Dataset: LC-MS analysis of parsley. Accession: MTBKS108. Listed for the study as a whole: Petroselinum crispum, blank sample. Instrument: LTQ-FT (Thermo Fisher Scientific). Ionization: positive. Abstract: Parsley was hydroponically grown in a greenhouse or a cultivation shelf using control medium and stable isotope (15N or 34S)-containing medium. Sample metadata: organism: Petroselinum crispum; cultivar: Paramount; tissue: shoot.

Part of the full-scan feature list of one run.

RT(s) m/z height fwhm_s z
1952 366.2121 6.6e4 17 1
1952 548.1642 2.4e4 23 1
1956 410.1391 6.3e4 21 1
1956 496.2387 5.1e4 19 1
1959 408.1433 3.6e4 19 -
1961 477.1236 2.1e4 27 -
1967 394.1442 3.9e4 25 1
1967 480.2437 3.7e4 16 1
1973 386.1655 3.0e4 29 1
1977 393.1730 1.0e5 17 1
1977 371.1911 8.6e4 15 1
1977 206.0448 2.4e4 25 -
1979 347.1699 1.2e5 15 1
1979 466.1918 2.9e4 21 1
1979 581.6302 2.3e4 8 -
1981 710.3594 1.2e5 15 1
1981 498.2546 3.6e4 17 1
1983 468.2075 9.6e4 25 1
1983 385.1258 3.1e4 23 1
1985 611.1606 7.2e4 19 1
1985 724.3020 6.6e4 17 1
1985 715.3146 3.7e4 21 1
1985 526.2182 2.2e4 25 -
1985 581.6052 2.2e4 37 -
1992 738.2449 4.7e4 15 1
1994 536.2909 3.5e4 19 1
1994 253.1280 2.4e4 19 1
1996 291.0839 2.3e4 21 -
1998 298.1858 1.1e5 23 1
1998 270.1546 1.0e5 23 -
1998 353.1341 2.1e4 19 -
1998 396.1862 2.1e4 19 1
2000 520.1659 5.5e4 25 1
2000 712.3596 3.7e4 15 1
2000 354.1180 3.4e4 15 1
2002 570.2392 2.8e4 17 1
2004 471.2070 4.2e4 19 1
2006 378.1755 3.0e4 17 1
2013 339.0920 5.8e4 24 1
2013 866.3487 3.9e4 15 1
2013 309.1643 3.3e4 15 1
2015 498.2179 3.2e4 22 1
2017 498.2543 5.1e4 17 1
2017 481.1915 4.5e4 20 1
2017 297.1808 2.5e4 11 -
2019 875.8892 7.1e4 13 2
2019 386.2018 6.3e4 15 1
2019 438.1967 5.3e4 17 1
2022 503.1870 3.6e4 15 1
2026 361.1492 2.7e4 36 -
2028 396.1863 3.8e4 17 1
2028 379.1598 2.2e4 15 1
2030 366.2120 6.5e4 19 1
2030 490.2858 3.6e4 27 1
2030 664.3023 2.9e4 12 1
2030 566.3019 2.5e4 17 1
2030 647.2754 2.3e4 17 1
2030 506.1869 2.1e4 25 1
2036 526.2231 2.1e4 12 1
2038 462.2545 9.0e4 25 1
2040 511.2361 6.9e4 15 1
2040 581.6005 2.3e4 8 -
2042 526.2124 2.4e4 8 -
2042 327.2013 2.2e4 15 -
2042 483.1840 2.2e4 19 -
2044 450.1885 2.7e4 21 -
2047 774.3755 5.1e4 13 1
2047 433.1704 4.7e4 19 1
2047 471.1264 2.3e4 19 1
2055 637.2603 8.3e4 15 1
2055 318.1546 7.8e4 19 1
2057 529.2755 2.9e4 12 1
2057 636.2699 2.8e4 19 -
2059 505.2179 5.1e4 12 1
2059 470.1532 2.1e4 8 -
2063 413.1836 1.0e5 15 1
2063 555.2546 2.7e4 15 1
2065 453.1761 1.0e5 17 1
2065 773.2130 6.2e4 13 1
2065 756.3857 2.1e4 15 1
2068 567.2546 2.9e4 17 1
2070 585.2652 1.0e5 12 1
2070 637.2240 6.2e4 17 1
2070 555.2910 5.1e4 12 1
2070 623.2085 2.7e4 12 1
2074 398.2019 7.7e4 14 1
2074 500.2703 3.2e4 18 1
2076 580.3176 5.6e4 14 1
2076 817.2665 2.7e4 14 1
2078 415.1598 9.3e4 18 1
2078 489.1368 3.2e4 16 1
2078 450.1606 3.2e4 27 1
2078 397.1492 2.6e4 14 -
2078 473.1628 2.3e4 16 1
2080 529.2492 6.6e4 16 1
2080 433.1705 4.4e4 22 1
2080 205.0973 3.4e4 10 -
2080 918.3817 3.1e4 14 1
2080 546.2758 2.7e4 16 1
2080 406.1345 2.4e4 30 1
2080 650.0255 2.4e4 29 -
2084 498.2183 3.0e4 14 1
2086 581.6068 2.7e4 16 -
2086 526.2168 2.6e4 16 -
2090 437.1994 9.7e4 16 1
2090 253.1646 5.8e4 14 1
2090 1076.3475 5.3e4 14 1
2092 496.2028 5.7e4 16 1
2094 300.2017 5.1e4 16 1
2094 558.2397 4.7e4 18 1
2094 942.3469 4.0e4 14 1
2094 581.6123 3.1e4 18 -
2094 526.2259 3.0e4 17 -
2094 650.0409 2.7e4 18 -
2094 613.9219 2.4e4 14 -
2094 361.1494 2.4e4 16 -
2096 374.2386 7.9e4 14 1
2098 464.1673 5.9e4 25 -
2100 785.2358 6.5e4 17 1
2100 677.1779 5.6e4 17 1
2102 506.1872 9.0e4 21 1
2102 321.0818 6.7e4 17 -
2102 447.1499 5.5e4 23 1
2102 485.1058 4.9e4 21 -
2102 900.3722 4.2e4 17 1
2102 984.3211 2.5e4 19 1
2104 832.3453 5.4e4 23 1
2104 485.2384 3.7e4 15 1
2104 492.2079 2.5e4 21 1
2104 183.0863 2.2e4 72 -
2108 394.2436 6.5e4 10 1
2108 610.3285 3.3e4 14 1
2108 627.1561 2.5e4 16 1
2108 430.1921 2.4e4 14 -
2108 650.0168 2.3e4 19 -
2110 812.3553 1.0e5 10 1
2110 507.2074 2.7e4 12 1
2110 538.1768 2.7e4 27 -
2110 480.2078 2.3e4 16 -
2110 368.2280 2.3e4 12 -
2110 704.2979 2.3e4 12 1
2112 714.3910 6.9e4 10 1
2112 679.3540 3.8e4 10 1
2112 661.3433 3.4e4 12 1
2112 331.1752 2.7e4 12 1
2112 734.3807 2.1e4 10 -
2114 803.2244 9.7e4 12 1
2114 433.1705 8.7e4 18 1
2114 483.2074 5.8e4 18 1
2114 522.2184 3.2e4 20 -
2114 374.2021 2.1e4 18 -
2116 415.1599 3.8e4 18 1
2116 581.6077 2.8e4 28 -
2116 526.2164 2.6e4 49 -
2116 650.0314 2.2e4 33 -
2120 533.2804 9.3e4 14 1
2120 436.1814 6.9e4 16 1
2120 512.2701 5.7e4 12 1
2120 364.1602 3.4e4 16 -
2120 495.2436 2.6e4 14 1
2120 555.2623 2.2e4 16 1
2122 331.1023 3.2e4 12 1
2126 319.1363 2.7e4 18 1
2128 297.1543 6.3e4 18 1
2128 335.1101 4.2e4 20 1
2128 388.2176 3.1e4 18 -
2131 485.2592 2.9e4 12 1
2133 698.2504 2.2e4 26 1
2135 351.1774 8.4e4 16 1
2135 527.2101 2.6e4 16 1
2137 534.3119 3.9e4 14 1
2137 566.2444 3.0e4 16 1
2137 482.2598 2.5e4 12 1
2137 396.1864 2.2e4 18 1
2139 531.2072 2.5e4 20 1
2141 325.1492 4.5e4 8 -
2141 581.6121 2.6e4 12 -
2143 497.2026 1.1e5 14 1
2143 406.2435 1.0e5 16 1
2143 353.1959 6.4e4 16 1
2143 439.1993 2.9e4 12 -
2145 642.2606 6.9e4 14 1
2145 427.2174 2.2e4 14 -
2147 736.2298 7.5e4 19 1
2147 325.1493 5.5e4 11 1
2147 649.2915 5.3e4 12 1
2147 319.1216 4.7e4 23 1
2149 624.3438 3.0e4 17 1
2149 666.3182 2.3e4 15 1
2149 564.2862 2.2e4 15 -
2155 265.0918 6.2e4 25 -
2157 436.1448 8.5e4 27 1
2157 854.2560 5.8e4 21 1
2157 454.2282 5.6e4 15 1
2157 536.1972 3.9e4 19 1
2162 485.2592 3.6e4 15 -
2162 382.1706 2.6e4 13 1
2166 444.2074 8.4e4 23 1
2166 580.1872 6.9e4 23 1
2166 558.2392 5.0e4 15 1
2166 536.1609 3.5e4 17 1
2166 387.0921 3.1e4 21 1
2166 379.1597 2.3e4 15 -
2166 339.0922 2.3e4 35 -
2166 361.1492 2.2e4 25 1
2168 467.1547 4.2e4 23 1
2172 440.1485 2.9e4 19 1
2174 442.1443 5.9e4 16 1
2174 524.2339 3.7e4 36 1
2174 427.1571 3.2e4 14 1
2174 362.1233 2.5e4 12 -
2174 654.3544 2.5e4 14 1
2174 367.1334 2.4e4 19 1
2176 456.2440 2.9e4 14 1
2176 382.2072 2.4e4 14 1
2178 399.1649 8.5e4 14 1
2178 434.2021 7.7e4 16 1
2178 439.2174 4.1e4 14 1
2178 659.3125 2.2e4 12 -
2180 803.2246 2.8e4 12 1
2182 581.6004 2.3e4 16 -
2182 526.2103 2.2e4 14 -
2182 446.2964 2.1e4 16 -
2184 485.2595 3.1e4 14 1
2186 481.2257 5.5e4 17 1
2186 295.1024 3.9e4 10 -
2188 297.1908 9.4e4 13 1
2188 381.1756 2.6e4 17 1
2188 581.6261 2.6e4 10 -
2188 526.2332 2.6e4 14 -
2188 650.0519 2.4e4 17 -
2190 577.3072 6.0e4 13 1
2190 619.3440 3.8e4 13 1
2190 644.3131 2.3e4 13 1
2192 502.2498 8.4e4 15 1
2192 541.2761 4.8e4 13 1
2192 622.3650 4.6e4 15 1
2192 882.4182 3.7e4 11 1
2192 615.2627 3.6e4 13 1
2192 581.6052 3.0e4 15 -
2192 526.2150 2.9e4 15 -
2192 650.0307 2.8e4 31 -
2192 613.9174 2.5e4 13 -
2193 496.2391 4.9e4 23 1
2197 365.1572 6.3e4 15 1
2197 499.2651 2.3e4 13 -
2199 581.6214 2.1e4 8 -
2201 523.2024 5.9e4 14 1
2201 506.1871 3.2e4 37 1
2205 487.2076 2.6e4 14 1
2207 1221.3162 2.3e4 10 1
2209 804.3295 7.7e4 12 1
2209 476.1764 6.3e4 20 1
2209 802.2773 4.3e4 16 1
2209 389.2172 2.7e4 14 -
2211 526.2499 5.9e4 14 1
2211 344.1403 2.1e4 8 -
2213 707.2766 4.2e4 14 1
2213 724.3029 4.1e4 26 1
2213 521.2596 4.1e4 14 1
2213 581.6120 3.7e4 37 -
2213 650.0368 3.6e4 16 -
2213 526.2235 3.5e4 8 -
2213 613.9222 2.7e4 26 -
2213 736.7029 2.6e4 24 -
2213 690.6588 2.3e4 47 -
2213 474.2184 2.2e4 18 -
2215 557.2030 1.2e5 14 1
2215 501.2365 1.0e5 12 1
2215 541.2290 6.4e4 12 1
2215 483.2260 4.9e4 12 1
2217 386.1446 1.1e5 20 1
2217 581.5922 3.8e4 10 -
2217 815.2612 3.8e4 14 1
2217 526.2090 3.2e4 8 -
2217 650.0190 2.9e4 22 -
2217 418.2284 2.7e4 18 -
2217 736.6785 2.4e4 10 -
2217 707.1275 2.1e4 24 -
2219 491.1549 7.7e4 18 1
2219 327.1075 6.7e4 20 1
2219 788.2980 4.3e4 16 1
2219 365.0633 3.9e4 24 -
2219 650.0090 3.3e4 24 -
2219 613.8974 2.9e4 22 -
2219 670.2143 2.9e4 20 1
2219 608.3127 2.6e4 12 1
2219 183.0862 2.3e4 69 -
2219 1033.2274 2.1e4 16 1
2221 489.1604 8.8e4 18 -
2221 372.1653 4.9e4 20 1
2221 828.3502 3.9e4 16 1
2221 578.3387 2.9e4 16 -
2221 653.2080 2.9e4 20 -
2221 462.1972 2.2e4 14 1
2223 502.2497 7.9e4 26 1
2223 473.1907 3.0e4 12 2
2223 636.2413 2.8e4 10 2
2225 581.6019 3.3e4 20 -
2225 499.2329 2.6e4 12 -
2225 613.9104 2.5e4 62 -
2229 684.3444 3.6e4 10 -
2229 733.2821 2.8e4 10 1
2229 371.2066 2.7e4 12 1
2229 690.6326 2.1e4 18 -
2231 967.2732 2.5e4 10 1
2233 379.1366 8.8e4 18 1
2233 363.1625 3.4e4 18 -
2235 504.2192 1.0e5 14 1
2235 1281.3372 9.9e4 12 1
2235 581.5743 3.2e4 20 -
2235 526.1874 2.9e4 12 -
2235 613.8823 2.4e4 8 -
2237 516.2291 3.9e4 14 1
2237 773.2145 3.7e4 20 1
2239 859.2142 5.9e4 14 1
2239 439.2175 3.2e4 18 1
2239 650.0320 2.6e4 14 -
2239 613.9191 2.2e4 12 -
2239 512.2704 2.1e4 12 1
2241 838.3853 7.9e4 12 1
2241 459.2056 2.2e4 10 2
2243 727.2083 3.7e4 12 1
2243 498.2548 3.5e4 12 1
2243 536.1977 2.8e4 38 1
2243 481.2283 2.4e4 14 1
2249 452.2129 4.4e4 19 1
2251 659.2894 4.9e4 12 1
2251 621.3336 4.8e4 14 1
2251 465.2334 2.7e4 19 1
2251 1381.3713 2.5e4 10 1
2253 1189.3269 6.2e4 12 1
2253 666.3915 3.9e4 12 1
2253 526.1965 2.5e4 21 -
2253 377.1443 2.1e4 19 -
2255 550.2136 1.1e5 16 1
2255 533.1869 7.5e4 19 1
2255 581.5898 3.1e4 20 -
2255 650.0097 2.8e4 18 -
2255 613.8995 2.3e4 18 -
2255 622.2349 2.2e4 14 -
2257 478.2285 3.0e4 20 1
2257 526.2039 2.9e4 18 -
2257 536.2725 2.2e4 21 -
2257 328.1787 2.1e4 12 -
2259 355.1025 5.0e4 20 1
2259 283.1540 3.2e4 25 1
2259 889.2255 2.4e4 22 1
2261 912.4091 3.7e4 16 1
2261 445.2647 2.7e4 14 -
2261 484.2393 2.3e4 16 -
2264 757.1983 4.9e4 14 1
2264 445.2069 2.8e4 50 1
2264 526.2097 2.4e4 18 -
2265 444.1866 3.3e4 14 -
2265 370.2073 2.3e4 18 -
2267 503.2490 6.2e4 14 1
2267 544.1765 5.9e4 14 1
2267 439.2176 4.9e4 14 1
2267 371.2066 4.8e4 14 -
2267 942.4563 3.7e4 18 1
2267 542.1808 3.1e4 14 1
2267 650.0301 2.4e4 18 -
2269 503.2701 9.6e4 14 1
2269 341.2171 6.5e4 12 1
2269 283.1541 3.4e4 25 -
2269 684.3444 3.4e4 12 1
2269 525.2520 3.3e4 14 -
2269 327.2014 2.3e4 14 -
2271 344.2279 8.7e4 16 1
2271 343.1751 4.6e4 16 1
2271 526.2164 2.6e4 10 -
2273 598.2713 2.1e4 12 1
2277 389.2171 9.9e4 15 1
2277 601.2297 8.3e4 13 1
2277 485.2232 3.4e4 14 1
2277 585.2553 2.4e4 12 -
2277 690.6771 2.2e4 11 -
2279 608.3314 1.2e5 11 1
2279 527.2524 5.0e4 11 1
2279 545.2632 4.4e4 11 -
2279 526.2355 3.2e4 12 -
2279 454.2285 2.9e4 17 1
2279 501.1608 2.7e4 48 1
2279 613.9305 2.3e4 23 -
2279 480.4740 2.2e4 13 -
2279 736.7150 2.1e4 13 -
2281 882.3977 6.2e4 13 1
2281 521.2596 4.2e4 11 1
2281 526.2284 3.3e4 14 -
2281 209.1537 3.3e4 12 -
2281 372.2305 2.6e4 14 -
2281 393.2093 2.5e4 8 -
2283 801.2250 1.1e5 12 1
2283 940.4409 9.6e4 16 1
2283 581.6178 3.3e4 16 -
2283 526.2226 3.3e4 31 -
2283 650.0391 3.1e4 10 -
2283 690.6653 2.2e4 10 -
2283 565.2133 2.1e4 17 -
